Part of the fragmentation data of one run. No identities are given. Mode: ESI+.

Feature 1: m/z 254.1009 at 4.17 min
254.102:100 239.155:87 178.104:60 148.093:56 207.978:53 153.971:51 195.065:51 137.133:50 249.004:44 230.941:42 213.018:41 135.011:40 172.094:39 214.014:39

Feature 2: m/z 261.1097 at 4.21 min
261.110:100 164.916:25 222.008:21 228.029:21 84.954:20 186.115:20 221.061:20 112.986:19 201.137:19 162.006:18 203.037:17 242.030:14 240.024:14 212.995:13

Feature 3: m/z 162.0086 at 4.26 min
144.000:100 135.080:75 151.069:51 139.984:49 160.073:45 121.968:40 119.048:39 125.997:37 80.943:35 107.048:33 137.993:33 122.970:30 138.989:30 102.969:27

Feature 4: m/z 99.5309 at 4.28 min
88.023:100 87.004:65 97.029:64 87.975:9

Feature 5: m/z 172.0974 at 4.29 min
132.001:100 114.096:91 172.100:71 104.008:59 131.931:57 84.960:52 88.953:52 113.960:49 97.029:46 87.041:44 117.018:44 151.985:43 113.939:42 98.975:40

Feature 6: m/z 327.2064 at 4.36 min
214.124:100 298.872:21 238.977:20 256.999:19 232.138:17 130.971:15 281.226:14 268.957:14 304.026:14 215.127:13 222.159:12 292.071:12 199.031:12 322.123:12

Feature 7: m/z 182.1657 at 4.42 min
159.968:100 138.126:88 113.961:77 165.138:77 141.960:68 141.979:68 111.120:55 98.933:53 178.999:53 175.036:52 182.169:51 169.970:49 95.972:48 118.941:47

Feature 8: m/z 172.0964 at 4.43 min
132.049:100 172.099:98 131.932:86 122.016:85 114.089:83 140.961:78 148.972:75 131.955:64 98.983:61 153.909:61 155.106:61 150.013:56 154.001:51 149.964:36

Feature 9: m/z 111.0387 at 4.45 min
88.019:100 97.026:62 99.011:38 79.020:35 100.032:34 109.035:33 96.010:32 108.993:32 106.037:30 91.008:29 97.994:28 91.027:27 107.871:13 97.009:12

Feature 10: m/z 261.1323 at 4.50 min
261.132:100 203.034:44 174.088:38 196.988:35 192.955:31 233.122:31 221.049:30 244.912:29 198.941:28 237.915:27 220.151:26 133.013:25 218.928:25 245.958:24

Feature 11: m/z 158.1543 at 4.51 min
158.151:100 102.099:26 141.961:25 141.107:23 95.972:22 141.091:22 114.970:14 140.961:14 147.030:14 141.124:8 90.974:4

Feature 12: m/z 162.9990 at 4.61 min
141.046:100 143.996:83 132.008:80 84.961:70 149.062:68 102.972:61 139.982:59 86.081:47

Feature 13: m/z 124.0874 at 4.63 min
124.086:100 91.025:19 101.029:17 81.069:15 100.034:15 88.019:14 98.987:13 107.045:11 84.042:6 97.026:5 110.970:1

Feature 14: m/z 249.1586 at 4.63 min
136.072:100 158.965:67 159.078:49 124.085:46 219.173:46 224.941:46 205.004:44 245.108:44 97.073:39 130.060:38 246.136:38 160.798:19 225.974:13 207.984:10

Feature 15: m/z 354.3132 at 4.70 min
354.314:100 337.282:50 320.259:44 208.056:43 302.263:40 321.263:38 179.220:36 318.234:35 237.848:34 224.202:33 259.235:33 95.086:31 282.287:31 311.963:30

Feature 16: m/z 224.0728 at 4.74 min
97.969:100 116.990:69 202.904:65 142.975:56 160.992:49 180.015:46 82.941:45 178.989:43 182.961:35 183.101:30 179.138:5

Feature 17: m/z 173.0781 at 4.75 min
114.089:100 137.996:43 155.969:34 142.023:33 173.078:32 137.963:30 132.015:29 170.999:28 154.995:27 150.013:24 131.999:24 158.014:21 151.077:20 109.102:18

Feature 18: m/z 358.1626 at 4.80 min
245.082:100 356.254:32 335.043:28 298.038:27 312.842:27 247.081:22 297.132:22 111.052:22 246.085:22 243.946:21 315.132:21 105.033:21 319.105:21 336.066:20

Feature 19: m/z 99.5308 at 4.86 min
97.026:100 79.018:38 98.004:34 97.990:32 96.983:28 88.020:10

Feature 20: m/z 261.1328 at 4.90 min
261.131:100 134.054:59 154.938:54 236.932:52 149.986:48 203.032:47 162.999:45 169.047:45 255.920:44 222.014:39 245.117:39 171.009:38 184.005:37 219.942:37

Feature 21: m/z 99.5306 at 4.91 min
97.027:100 88.021:73 97.009:56 78.996:51 98.024:42 89.022:28 87.002:17 80.114:8

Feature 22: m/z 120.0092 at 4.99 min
120.010:100 84.961:94 97.026:68 96.009:67 113.971:67 97.988:66 98.016:65 106.042:45 98.114:6

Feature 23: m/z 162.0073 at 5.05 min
125.989:100 137.984:100 130.026:92 84.960:90 121.969:80 120.965:77 129.065:76 139.986:76 118.949:69 138.981:56 143.990:49 117.960:45 149.984:31

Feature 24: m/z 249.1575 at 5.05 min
136.075:100 175.090:42 208.932:30 153.181:30 213.994:30 164.924:24 177.100:22 136.006:21 160.030:19 234.834:19 207.128:10 214.026:5

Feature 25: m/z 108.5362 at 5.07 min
87.004:100 105.014:52 99.010:49 97.026:32 87.017:20 96.067:15 100.127:14 91.090:4

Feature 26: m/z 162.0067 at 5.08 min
143.996:100 139.983:55 98.985:53 116.970:42 137.021:42 140.025:41 114.968:38 149.974:38 162.008:36 121.970:35 101.944:30 75.077:4

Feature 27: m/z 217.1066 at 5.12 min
217.104:100 153.977:20 192.969:16 180.017:16 189.100:16 199.994:15 125.115:13 143.999:13 124.041:6 215.267:6 97.994:5 187.991:4 139.922:3 79.016:2

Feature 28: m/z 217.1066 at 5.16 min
217.105:100 140.999:42 175.056:33 158.054:28 176.022:26 111.077:26 193.000:25 187.068:24 172.991:23 194.943:18 175.924:17 136.958:15 193.967:14 161.073:13

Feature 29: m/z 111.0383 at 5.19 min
88.019:100 97.030:93 79.977:8

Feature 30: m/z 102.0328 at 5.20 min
88.021:100 79.016:55 97.028:46 91.023:36 75.010:31 100.028:30 79.069:26 85.068:26 100.006:24 92.934:16 97.073:14 87.002:11 90.965:5

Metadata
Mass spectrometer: maXis
Run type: blank
Method: C18 reversed-phase, positive mode, maXis
Dataset: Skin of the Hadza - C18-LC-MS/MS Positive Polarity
